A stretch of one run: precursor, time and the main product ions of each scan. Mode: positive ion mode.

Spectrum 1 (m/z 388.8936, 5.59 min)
strong (>30%): 117.058 222.005 226.119 238.870 241.017 256.878 261.100 268.337 286.850 290.887 305.210 312.382 312.846 314.860 317.856 327.182 331.879 335.153 336.876 344.778 347.897 350.895 351.862 355.195 361.098 368.883 370.877 380.361 383.221 386.886 387.231
medium (5-30%): 352.867 353.136 371.877 372.887 373.081

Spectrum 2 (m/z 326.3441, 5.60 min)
strong (>30%): 326.341
medium (5-30%): 83.086 133.084 155.074 228.169 267.160 294.891 308.907
weak (<5%): 237.108 238.893 243.981 244.128 254.880 291.895

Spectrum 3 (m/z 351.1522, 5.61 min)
strong (>30%): 351.151
medium (5-30%): 90.016 140.038 179.148 200.883 203.090 205.916 226.158 232.935 233.194 235.064 252.851 263.077 287.193 314.917 315.120 317.133 330.849 330.893 332.903 333.140 333.293 334.140 335.152 339.895 347.881 349.189
weak (<5%): 140.109 198.809 241.142 269.180 300.864 318.383 329.829 348.910

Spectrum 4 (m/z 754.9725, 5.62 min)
strong (>30%): 754.968
medium (5-30%): 205.144 223.060 239.144 245.017 413.122 433.259 449.148 481.814 482.723 532.125 542.831 551.259 561.135 564.405 569.949 621.673 654.235 672.184 691.209 750.773 751.981 752.479 753.005
weak (<5%): 89.062 253.169 306.120 373.119 395.832 488.987 527.297 602.070 624.717 655.278 696.937 727.442

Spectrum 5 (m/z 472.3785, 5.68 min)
strong (>30%): 303.137 472.372
medium (5-30%): 161.121 183.106 187.115 189.042 196.131 201.127 229.073 236.171 240.064 245.074 247.085 251.911 261.128 280.203 299.160 303.186 304.149 320.217 350.237 367.887 374.808 395.182 402.836 420.712 429.018 429.273 435.852 446.849 447.858 450.265 451.139 455.150 455.304 470.378

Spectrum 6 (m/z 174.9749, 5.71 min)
strong (>30%): 174.978
medium (5-30%): 148.048
weak (<5%): 156.961

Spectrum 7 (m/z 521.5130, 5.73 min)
strong (>30%): 451.482 498.495 507.500
medium (5-30%): 127.074 133.083 137.097 161.115 184.071 257.112 257.915 268.915 286.874 320.920 322.828 353.880 373.011 383.260 389.347 395.481 414.860 423.488 428.844 452.948 461.289 472.760 478.242 480.464 489.858 502.829 503.313 504.815 507.978 510.071 512.518 515.334 519.303

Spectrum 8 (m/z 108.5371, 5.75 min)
strong (>30%): 89.509 90.527 98.513
medium (5-30%): 77.386 108.540

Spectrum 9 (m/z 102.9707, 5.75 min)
strong (>30%): 84.961 88.023 97.029 102.974
weak (<5%): 91.023

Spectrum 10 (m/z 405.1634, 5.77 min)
strong (>30%): 405.162
medium (5-30%): 240.976 351.124 368.871 369.138 387.149
weak (<5%): 205.913 207.138 214.917 219.099 222.975 225.159 232.931 241.945 242.937 261.177 262.177 270.908 283.152 285.837 287.189 295.021 298.166 342.202 370.886 371.215 379.343 385.157 386.020 386.890 387.389 394.160 394.758 397.349 399.181 402.742

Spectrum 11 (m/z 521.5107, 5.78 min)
strong (>30%): 507.495
medium (5-30%): 133.064 133.083 165.128 171.030 179.126 213.140 215.178 233.886 249.002 249.167 261.178 262.921 271.966 277.864 314.367 322.159 332.884 339.977 342.925 367.151 383.809 445.259 463.936 472.678 479.295 485.139 492.246 493.460 498.491 498.514 498.993 500.798 501.495 507.996 514.444

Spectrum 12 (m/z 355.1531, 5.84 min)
strong (>30%): 355.151
medium (5-30%): 142.937 187.056 199.990 222.892 252.873 271.256 273.892 290.897 306.898 331.011 335.171 337.887 348.039 353.267
weak (<5%): 112.992 272.878 291.883 338.938 341.277

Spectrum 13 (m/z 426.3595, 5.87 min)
strong (>30%): 307.263 426.358
medium (5-30%): 308.267
weak (<5%): 95.084 96.090 101.061 109.099 112.085 123.115 134.103 145.103 159.098 159.118 181.119 209.149 224.003 224.891 237.996 265.892 277.000 280.924 303.265 311.886 325.808 326.217 329.890 359.870 369.143 387.864 405.155 406.166 408.008 408.856 416.207 423.172 424.156

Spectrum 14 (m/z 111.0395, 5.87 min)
strong (>30%): 79.019 88.022 97.030
medium (5-30%): 87.004 89.024 89.042 90.990 91.029

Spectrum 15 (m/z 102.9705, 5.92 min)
strong (>30%): 84.959 88.023 102.971
weak (<5%): 91.881

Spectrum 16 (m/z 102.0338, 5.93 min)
strong (>30%): 84.960 88.026 97.028
medium (5-30%): 79.019 99.023 100.035
weak (<5%): 90.962

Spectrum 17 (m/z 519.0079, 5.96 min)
strong (>30%): 498.492 507.498
medium (5-30%): 133.085 184.070 269.089 276.886 297.159 301.218 309.299 310.283 326.153 332.865 351.196 352.798 380.365 386.469 387.130 411.180 424.488 440.919 471.271 473.809 480.567 498.991 507.949 509.815 510.005 516.301 516.369 516.512 517.145 517.322

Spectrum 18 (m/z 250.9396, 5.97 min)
strong (>30%): 198.930 230.927 232.932 234.950 238.910
medium (5-30%): 186.920 210.122 212.918 214.917 216.945 221.925 240.941 246.002 248.074

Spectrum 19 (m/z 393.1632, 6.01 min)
strong (>30%): 225.157 243.163 261.173 279.182 287.189 297.241 331.218
medium (5-30%): 161.069 169.181 216.926 241.140 251.117 257.149 259.157 263.202 267.239 269.181 288.199 298.250 302.331 313.227 314.210 316.861 318.843 320.907 323.206 332.127 332.218 341.038 349.222 350.048 377.200 385.103 388.888 390.024 390.076

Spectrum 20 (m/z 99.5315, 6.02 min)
strong (>30%): 88.023
medium (5-30%): 79.017 97.026

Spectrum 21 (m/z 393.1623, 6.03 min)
strong (>30%): 259.156 261.174 275.860 279.183 287.186 305.196 313.203 331.215 344.065 349.236 374.026
medium (5-30%): 181.034 182.181 223.076 223.131 225.153 239.135 243.167 266.120 297.208 298.928 325.832 329.891 330.204 332.204 332.854 333.253 342.029 347.176 350.183 358.220 370.881 371.882 375.931 377.193 391.210

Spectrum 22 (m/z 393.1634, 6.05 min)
strong (>30%): 198.120 241.143 243.167 287.187 329.227 331.212 333.245 357.877 370.163 372.885 374.850 382.885 390.019
medium (5-30%): 212.142 225.146 226.155 227.937 241.075 261.189 269.181 280.898 289.217 298.244 313.187 313.212 315.220 326.859 336.663 341.030 344.129 349.236 350.231 352.785 370.866 377.183 378.179

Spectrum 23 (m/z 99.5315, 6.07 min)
strong (>30%): 88.023 97.030
medium (5-30%): 79.019 88.044
weak (<5%): 90.917

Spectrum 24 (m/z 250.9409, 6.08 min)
strong (>30%): 198.928 232.929 234.956 239.938 250.940
medium (5-30%): 153.977 181.916 183.910 186.901 191.938 201.142 208.935 212.910 220.901 221.922 230.927 240.932 245.110

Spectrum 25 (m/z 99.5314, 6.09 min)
strong (>30%): 88.022 97.028
medium (5-30%): 79.020

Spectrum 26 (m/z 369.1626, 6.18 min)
strong (>30%): 190.953 369.163
medium (5-30%): 96.087 127.150 136.922 154.934 172.941 191.955 192.957 208.966 212.170 225.139 236.930 252.159 253.113 267.074 271.199 278.883 281.936 289.205 291.961 296.318 305.368 314.391 333.137 341.887 344.881 345.174 348.903 351.156 357.035 357.224 358.866 361.363 365.162

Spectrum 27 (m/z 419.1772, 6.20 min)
strong (>30%): 401.168 419.178
medium (5-30%): 90.977 109.097 166.123 170.064 217.157 223.978 240.981 252.913 261.172 277.009 285.858 291.112 297.139 318.851 330.908 348.993 354.344 359.140 365.141 366.155 370.868 371.230 377.147 383.146 384.791 385.155 386.199 402.168 407.822
weak (<5%): 247.055 279.032 366.212

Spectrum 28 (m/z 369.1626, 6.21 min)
strong (>30%): 190.953 369.161
medium (5-30%): 136.922 154.931 172.940 174.976 184.938 202.945 208.965 261.914 272.805 278.242 285.154 289.205 292.876 322.320 324.347 333.160 344.879 350.877 351.159 352.151 360.372
weak (<5%): 254.874

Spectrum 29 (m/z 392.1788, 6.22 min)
strong (>30%): 190.954 369.163 387.174
medium (5-30%): 85.100 95.082 143.057 182.093 246.908 251.165 266.948 272.830 275.900 308.858 317.020 318.893 347.179 351.152 354.837 371.186 372.021 372.215 372.786 372.873 372.907 373.153 374.880 388.188 390.274
weak (<5%): 136.919 264.921 335.181 353.856 390.467

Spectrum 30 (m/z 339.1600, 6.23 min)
strong (>30%): 339.157
medium (5-30%): 142.939 144.935 186.052 247.080 261.174 274.888 276.916 283.859 292.828 296.331 303.106 315.949 320.961 336.919 337.115 337.215
weak (<5%): 327.858

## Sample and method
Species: Homo sapiens
Instrument: maXis
Run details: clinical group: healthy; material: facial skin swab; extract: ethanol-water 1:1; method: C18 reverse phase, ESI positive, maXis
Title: Shiseido skin samples
Keywords: skin, beauty products
